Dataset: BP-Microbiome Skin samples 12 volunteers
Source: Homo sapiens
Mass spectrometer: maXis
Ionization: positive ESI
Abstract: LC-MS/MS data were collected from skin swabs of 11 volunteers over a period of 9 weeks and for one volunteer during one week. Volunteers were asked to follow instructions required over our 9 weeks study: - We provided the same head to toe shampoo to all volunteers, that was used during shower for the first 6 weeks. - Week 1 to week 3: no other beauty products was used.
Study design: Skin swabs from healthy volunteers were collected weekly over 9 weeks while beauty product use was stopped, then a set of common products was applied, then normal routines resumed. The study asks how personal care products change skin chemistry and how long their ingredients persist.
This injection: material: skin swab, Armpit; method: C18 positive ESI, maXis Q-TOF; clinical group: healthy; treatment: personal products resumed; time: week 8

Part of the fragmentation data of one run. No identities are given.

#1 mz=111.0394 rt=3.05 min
77.998 42
86.999 24
88.020 58
91.025 59
96.008 76
99.014 100
102.037 42
106.036 58

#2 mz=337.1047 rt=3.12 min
100.089 48
143.050 46
170.085 6
175.112 59
191.056 52
211.089 47
264.176 44
276.111 39
295.188 40
306.115 48
324.378 51
335.183 51
337.101 100

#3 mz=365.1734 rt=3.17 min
95.047 44
107.084 41
110.109 49
112.065 42
124.120 45
141.062 37
166.047 43
177.033 42
179.049 45
186.150 39
189.083 44
229.023 38
278.073 45
288.968 50
330.144 37
345.136 47
348.156 100
348.316 62

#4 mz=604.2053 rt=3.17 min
155.130 28
181.049 28
181.086 30
185.035 25
197.076 26
237.102 30
242.034 32
271.165 25
280.112 24
336.235 25
343.112 23
393.292 29
405.220 26
440.147 43
443.160 24
450.159 25
465.270 24
604.212 100

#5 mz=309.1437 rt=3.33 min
119.092 48
121.041 44
130.086 42
165.095 48
209.112 36
212.133 52
233.188 44
235.122 38
263.098 48
269.228 56
273.120 21
291.132 100
291.206 35
292.136 37
292.174 31
292.231 29
293.221 44
307.151 51

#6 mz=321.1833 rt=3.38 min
117.018 41
123.006 32
125.136 44
127.052 28
136.136 36
144.012 31
149.021 38
162.019 100
162.034 27
162.043 47
181.046 27
201.128 41
209.026 23
249.199 27
287.146 30
303.210 38
304.155 64
321.180 35

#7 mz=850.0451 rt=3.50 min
274.861 37
334.160 35
336.144 42
338.071 47
342.144 37
369.960 39
399.133 38
412.924 38
432.987 45
445.964 43
497.745 36
576.158 43
618.151 48
647.210 43
695.983 56
706.036 36
807.999 100
850.046 53

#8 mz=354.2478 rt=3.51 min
103.074 30
129.093 47
137.135 23
147.100 23
165.108 27
167.106 23
185.002 40
191.158 31
196.073 29
225.114 29
228.930 26
280.022 24
287.119 27
318.171 24
335.191 28
337.219 24
339.231 23
354.251 100

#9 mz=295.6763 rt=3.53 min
76.022 33
83.082 36
99.089 38
121.100 33
129.065 28
144.009 30
147.077 33
162.022 36
163.119 40
170.118 40
179.048 50
182.083 37
189.085 37
199.091 31
199.144 31
211.076 100
274.034 33
283.031 28

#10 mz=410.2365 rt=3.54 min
132.054 49
152.063 49
155.066 48
168.990 39
173.084 100
174.085 45
175.070 40
193.117 35
211.100 40
226.070 35
226.922 44
233.075 44
249.186 36
261.135 83
309.183 63
373.244 44
393.225 34
410.240 59

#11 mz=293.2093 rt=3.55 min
86.064 71
95.087 55
96.045 46
116.037 31
147.074 45
147.115 40
150.028 32
162.059 51
167.147 100
189.121 54
194.035 36
217.028 47
235.089 36
253.121 33
258.169 28
259.096 44
276.263 35
276.848 31

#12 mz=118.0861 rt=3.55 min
91.950 12
118.085 100

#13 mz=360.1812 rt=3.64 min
95.083 35
99.043 34
105.033 34
148.089 45
163.074 100
167.073 31
167.096 42
181.134 41
183.050 36
190.054 50
237.154 45
259.099 39
292.190 33
301.965 34
315.160 37
318.916 34
325.212 33
343.174 32

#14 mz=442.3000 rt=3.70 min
85.025 29
85.069 33
88.039 27
89.059 30
97.100 36
130.097 29
158.051 27
162.021 27
179.055 59
245.164 26
252.091 29
279.132 38
295.701 27
384.094 33
423.869 28
425.303 49
427.224 28
442.299 100

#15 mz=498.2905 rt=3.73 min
80.949 47
115.110 36
140.065 42
167.068 42
201.020 53
222.951 52
261.132 38
273.047 49
296.026 43
340.249 48
347.185 39
361.951 53
441.150 100
453.189 43
453.231 43
483.361 36
496.309 39
498.285 75

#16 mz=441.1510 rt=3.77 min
144.010 87
164.108 96
179.053 69
184.071 82
211.130 79
227.168 75
229.102 74
245.124 82
263.082 76
265.104 71
265.184 100
267.115 71
271.084 91
299.188 68
322.012 82
362.818 63
421.765 68
439.236 71

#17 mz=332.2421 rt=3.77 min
85.041 32
86.029 20
107.050 19
121.067 24
133.063 19
137.058 23
149.059 61
150.063 21
153.130 20
157.155 23
162.021 34
187.027 22
191.101 23
213.066 22
269.146 22
276.081 22
315.246 21
332.243 100

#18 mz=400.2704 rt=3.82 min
95.082 21
107.051 25
134.104 22
139.078 22
143.111 30
149.129 24
153.129 40
163.147 23
164.819 26
179.107 20
193.142 25
197.154 29
227.147 27
235.095 22
243.902 35
323.087 26
329.193 30
400.270 100

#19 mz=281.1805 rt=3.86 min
83.088 59
101.060 28
101.096 53
122.025 100
123.130 45
131.085 79
157.048 52
162.112 59
167.032 55
199.169 62
213.087 62
227.135 40
239.059 38
247.067 65
263.166 39
265.143 43
268.068 37
272.178 43

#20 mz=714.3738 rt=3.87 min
137.079 39
140.063 43
184.073 96
185.078 37
203.071 39
352.017 41
394.950 40
402.109 36
407.091 35
407.127 37
436.236 50
449.245 40
486.219 39
519.179 39
575.242 39
583.040 40
712.527 42
714.375 100

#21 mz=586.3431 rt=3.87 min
125.059 39
137.063 57
159.117 50
173.087 40
177.051 39
181.046 49
199.091 50
249.077 100
283.185 37
307.228 46
309.893 41
321.121 46
359.142 49
413.206 41
510.187 48
568.297 41
583.304 39
584.328 46

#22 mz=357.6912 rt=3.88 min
76.019 42
104.109 57
116.015 34
147.079 31
151.077 25
155.083 26
162.022 69
163.074 100
179.047 84
179.147 27
181.065 41
184.075 84
185.077 30
249.162 24
328.134 30
335.248 27
339.210 27
348.679 26

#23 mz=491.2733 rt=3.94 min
116.016 17
144.012 21
153.126 32
153.146 19
162.020 19
179.054 40
195.047 27
198.135 24
213.110 21
217.200 36
226.091 23
251.086 18
255.121 17
293.170 17
430.130 16
471.970 19
489.335 29
491.271 100

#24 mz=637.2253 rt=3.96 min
149.102 36
222.050 32
225.111 29
247.767 33
288.907 29
296.936 36
360.708 34
377.083 36
440.140 36
467.236 42
497.257 30
545.709 39
586.708 31
587.353 29
602.198 36
621.091 35
635.197 45
637.224 100

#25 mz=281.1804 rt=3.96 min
90.977 53
122.024 45
122.043 37
171.103 61
191.155 36
197.071 26
220.937 35
221.168 100
222.100 28
240.062 38
273.186 26

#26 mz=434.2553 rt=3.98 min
86.988 29
121.098 23
122.030 24
123.040 29
123.123 26
125.099 30
129.065 29
135.121 32
155.073 27
164.108 21
190.063 24
193.121 31
217.110 25
217.198 23
281.038 27
291.131 25
414.234 22
434.261 100

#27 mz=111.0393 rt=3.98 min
75.939 7
79.016 66
97.520 31
98.512 100
98.751 9
99.531 55
108.194 16

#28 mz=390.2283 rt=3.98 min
93.067 32
99.079 46
107.090 35
109.100 33
111.043 31
122.028 34
131.085 33
150.103 33
151.110 38
167.112 33
195.142 31
231.120 53
267.193 48
309.106 29
335.230 29
371.204 30
388.218 51
390.226 100

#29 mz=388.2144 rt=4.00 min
105.000 22
107.083 23
108.088 19
109.105 19
122.028 35
131.074 27
133.099 30
135.078 21
149.095 40
151.114 43
167.117 23
168.082 23
238.092 20
249.188 24
267.198 68
268.202 20
315.383 22
388.215 100

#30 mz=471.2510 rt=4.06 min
97.040 42
125.059 31
147.074 41
157.050 37
158.098 33
161.061 35
166.080 31
178.952 33
179.047 65
179.088 41
184.043 34
192.121 42
309.147 100
310.157 37
311.154 32
357.148 38
425.037 32
471.246 66

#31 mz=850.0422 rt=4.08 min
119.081 30
159.115 39
179.075 50
184.076 30
256.017 31
299.926 35
302.048 32
354.142 33
523.942 31
559.197 30
596.198 42
655.719 34
736.848 35
775.022 32
789.841 30
807.994 100
809.007 37
809.974 31

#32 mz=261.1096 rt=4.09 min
147.070 77
151.106 86
167.106 79
184.092 57
187.076 79
200.200 75
212.127 34
220.920 82
221.106 39
225.141 100
243.040 95
247.145 21
248.271 16
252.155 11

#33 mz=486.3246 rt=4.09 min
103.075 38
104.079 34
147.098 57
161.056 28
177.114 38
217.151 27
248.049 28
271.090 47
279.158 27
368.142 35
389.984 29
435.278 27
444.920 27
446.901 40
450.501 31
467.240 29
483.261 28
486.320 100

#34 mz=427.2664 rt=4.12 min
125.092 58
140.072 45
203.034 73
207.102 52
208.076 67
247.176 58
273.146 52
303.134 52
305.958 50
309.012 65
319.715 58
327.220 48
365.325 62
369.176 49
390.113 58
392.044 51
393.182 46
427.273 100

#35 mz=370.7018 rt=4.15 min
133.096 41
137.060 40
151.108 36
159.117 64
185.132 40
197.130 47
209.121 37
213.161 98
225.158 62
253.195 100
254.197 36
254.230 44
255.194 35
271.202 57
325.094 35
351.162 59
351.227 41
369.166 38

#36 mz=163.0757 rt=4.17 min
79.963 5
105.034 100
125.987 60

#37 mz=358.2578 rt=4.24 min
85.027 23
93.069 14
155.143 31
163.073 36
209.118 19
227.129 14
236.081 20
252.073 14
265.095 21
290.183 23
290.928 20
299.195 19
313.188 21
325.195 20
325.231 19
326.146 16
332.227 19
358.259 100

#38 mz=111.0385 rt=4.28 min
90.528 28
98.510 100
99.529 12
99.543 8
108.538 24
109.513 29

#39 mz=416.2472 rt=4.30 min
81.070 27
93.069 25
105.071 49
109.099 35
122.025 41
135.119 29
157.083 26
175.150 43
195.137 57
235.171 30
277.215 41
289.178 26
295.220 47
295.247 27
368.967 26
382.250 28
414.288 35
416.251 100

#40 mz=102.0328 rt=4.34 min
88.023 100
91.870 25
97.028 53
100.032 40

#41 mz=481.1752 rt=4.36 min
120.085 45
158.091 47
171.121 50
208.966 62
213.162 53
227.123 53
229.123 55
293.180 45
337.251 89
344.143 61
356.120 50
412.283 87
430.290 83
448.305 68
449.186 52
463.162 100
466.313 70
481.175 61

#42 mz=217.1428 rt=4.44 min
97.096 38
107.094 50
111.039 42
125.092 37
153.094 42
170.030 4
171.103 57
199.023 20
199.130 8
217.141 100

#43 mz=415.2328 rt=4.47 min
91.051 87
107.082 72
134.995 100
139.107 80
153.094 67
175.963 80
179.149 80
187.082 78
197.152 71
210.039 93
231.122 78
243.214 71
261.228 78
295.862 62
303.107 92
333.169 80
370.258 84
379.298 65

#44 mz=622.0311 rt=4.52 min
124.085 50
133.085 49
163.076 53
177.115 36
212.133 55
213.110 45
243.146 41
245.928 41
287.163 39
293.140 36
321.135 50
325.191 43
376.832 39
442.750 41
563.252 37
604.263 39
619.383 40
622.025 100

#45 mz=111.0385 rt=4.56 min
77.996 76
87.001 93
87.912 100
91.024 69
107.026 94

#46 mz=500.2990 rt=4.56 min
81.070 50
117.089 43
133.089 46
137.095 35
146.059 42
161.134 33
163.111 33
169.100 37
179.048 100
185.137 39
217.165 42
221.156 33
277.133 32
295.246 33
339.273 37
464.286 48
465.285 46
498.260 34

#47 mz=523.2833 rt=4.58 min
107.086 25
119.085 22
132.990 25
135.080 21
162.021 21
179.048 39
302.778 31
304.895 22
316.868 22
326.911 24
328.231 23
347.989 24
391.934 23
441.033 25
455.299 22
498.988 22
507.520 23
523.280 100

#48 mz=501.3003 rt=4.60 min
99.047 37
135.078 35
146.090 44
162.023 31
167.073 35
181.046 36
188.155 32
190.093 33
197.093 39
221.118 33
223.174 35
223.968 34
286.964 32
305.253 74
321.210 37
375.194 31
464.288 43
501.298 100

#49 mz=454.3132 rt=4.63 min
105.072 32
114.095 33
117.072 26
132.983 23
138.058 22
140.067 25
149.092 29
157.082 25
205.121 25
215.061 37
331.209 28
334.855 30
340.224 25
341.196 25
389.968 22
401.217 32
437.259 31
454.315 100

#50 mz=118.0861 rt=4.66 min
116.967 13
117.100 10
118.084 100

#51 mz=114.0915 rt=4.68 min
113.057 3
114.092 100
114.365 6

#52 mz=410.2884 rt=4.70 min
132.984 22
135.022 27
139.043 16
158.101 16
173.150 21
290.132 24
307.086 15
313.181 21
325.087 14
351.212 14
354.880 18
391.328 14
392.142 14
393.963 14
394.255 15
395.199 14
407.765 16
410.291 100

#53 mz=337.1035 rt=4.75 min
100.073 41
193.098 100
213.113 86
233.073 79
272.815 18
292.177 30
295.127 46
312.945 38
318.001 46
320.283 53
335.033 49

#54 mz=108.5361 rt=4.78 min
98.512 100
99.529 21
104.512 38

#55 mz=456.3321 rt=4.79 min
99.095 30
140.067 30
144.100 24
167.950 21
181.129 27
189.132 25
191.141 28
217.192 25
253.100 24
253.138 21
283.028 20
301.175 24
376.211 23
401.082 22
418.973 21
421.295 25
442.086 21
456.335 100

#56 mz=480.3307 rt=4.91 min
85.025 62
97.098 50
149.058 42
163.104 39
169.101 44
187.131 39
191.106 43
241.198 41
246.000 38
247.874 41
260.233 38
297.087 37
377.133 40
400.258 42
413.009 47
418.879 38
443.315 40
480.332 100

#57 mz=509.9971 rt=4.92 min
158.879 40
248.992 61
278.186 48
281.082 40
284.190 59
299.136 39
337.198 50
363.121 64
365.162 39
395.488 49
448.175 38
451.118 41
451.168 48
464.996 53
498.494 41
498.659 46
507.498 100
507.992 53

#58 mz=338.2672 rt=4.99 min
136.101 28
151.133 31
265.040 33
294.981 40
296.146 22
297.108 17
298.910 35
336.232 24
336.403 27
338.271 100

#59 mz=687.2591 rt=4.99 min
140.070 29
241.101 27
243.093 21
243.149 33
245.121 22
255.138 22
309.197 30
318.228 29
338.101 23
369.127 21
395.156 24
490.882 25
492.747 23
589.186 29
633.144 25
635.372 26
685.499 24
687.261 100

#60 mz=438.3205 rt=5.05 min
91.056 31
99.083 30
109.101 32
117.087 41
127.117 31
138.910 34
164.116 30
179.139 32
185.094 32
206.951 32
207.142 34
229.147 39
277.219 32
415.258 41
419.250 32
436.247 38
436.337 31
438.319 100

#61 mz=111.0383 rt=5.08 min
88.025 100
97.028 66
99.012 79
99.995 63
100.111 56
107.880 19

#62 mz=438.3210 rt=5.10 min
99.075 20
115.074 19
127.110 16
144.105 27
151.113 20
161.135 21
162.138 29
163.144 22
179.141 20
232.127 21
284.317 24
285.223 20
360.240 21
379.283 21
404.261 18
423.309 19
436.287 28
438.318 100

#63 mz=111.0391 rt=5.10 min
88.026 100
97.034 79
98.915 21
109.027 93

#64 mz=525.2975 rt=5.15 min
162.021 60
173.090 33
173.132 66
201.163 47
215.161 38
226.955 34
243.133 34
253.156 39
278.100 37
289.181 35
316.238 37
330.251 34
367.144 33
459.337 33
475.310 33
498.948 35
508.284 31
525.298 100

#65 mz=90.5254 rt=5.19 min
79.013 40
87.851 47
88.020 100

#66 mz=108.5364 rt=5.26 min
87.003 100
97.028 85
97.996 68

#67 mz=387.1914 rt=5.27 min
76.037 30
85.027 26
175.013 100
215.178 30
232.084 22
249.090 25
274.884 28
275.068 31
289.009 24
295.195 23
299.064 25
329.020 36
331.133 60
332.121 22
333.169 33
341.229 24
367.285 32
387.197 52

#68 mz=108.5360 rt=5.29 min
86.503 45
98.011 46
98.509 100
98.626 10
99.330 13

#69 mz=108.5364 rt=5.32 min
90.946 31
92.471 18
96.010 48
97.512 41
98.513 100
99.168 4
104.037 39

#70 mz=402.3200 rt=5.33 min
85.027 59
107.084 45
109.064 44
135.002 49
145.052 56
162.992 38
221.082 41
267.089 34
269.146 55
335.212 37
356.909 44
383.172 35
383.277 38
386.201 44
387.198 38
391.175 45
400.290 39
402.322 100

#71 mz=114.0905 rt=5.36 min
110.884 1
114.090 100

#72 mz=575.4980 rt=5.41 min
106.087 44
191.144 43
205.159 46
227.210 58
288.251 100
310.149 58
310.240 46
397.158 49
417.091 54
430.048 45
455.842 54
479.323 64
493.223 46
533.316 57
543.348 49
545.356 46
555.322 50
573.328 58

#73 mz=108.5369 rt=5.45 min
83.001 11
87.001 98
90.948 100
98.013 89

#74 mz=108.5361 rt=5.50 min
97.514 32
98.511 100
